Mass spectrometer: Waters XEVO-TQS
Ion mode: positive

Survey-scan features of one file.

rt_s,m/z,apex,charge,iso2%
352,297.316,4.4e6,-,-
352,298.404,4.2e6,-,-
352,143.639,4.2e6,-,-
352,138.455,4.1e6,-,-
352,99.092,3.8e6,-,-
352,330.470,3.8e6,-,-
352,181.595,3.6e6,-,-
352,141.655,3.4e6,-,-
352,257.761,3.2e6,-,-
352,198.492,3.1e6,-,-
352,315.621,3.1e6,-,-
352,141.975,2.8e6,-,-
352,214.365,2.6e6,-,-
352,257.377,2.6e6,-,-
352,158.489,2.6e6,-,-
352,239.967,2.5e6,-,-
352,288.611,2.4e6,-,-
352,182.619,2.2e6,-,-
352,141.847,2.2e6,-,-
352,269.602,1.9e6,-,-
352,257.505,1.9e6,-,-
352,172.442,1.8e6,-,-
352,281.891,1.8e6,-,-
352,141.527,1.7e6,-,-
352,181.467,1.6e6,-,-
355,372.970,5.7e6,-,-
355,214.621,5.7e6,-,-
355,415.021,5.7e6,-,-
355,215.069,5.6e6,-,-
355,215.005,5.6e6,-,-
355,214.749,5.4e6,-,-
355,141.207,5.4e6,-,-
355,214.173,5.3e6,-,-
355,372.458,5.2e6,-,-
355,215.133,5.2e6,-,-
355,199.260,5.1e6,-,-
355,98.900,5.1e6,-,-
355,330.854,5.1e6,-,-
355,143.703,5.1e6,-,-
355,372.394,5.0e6,-,-
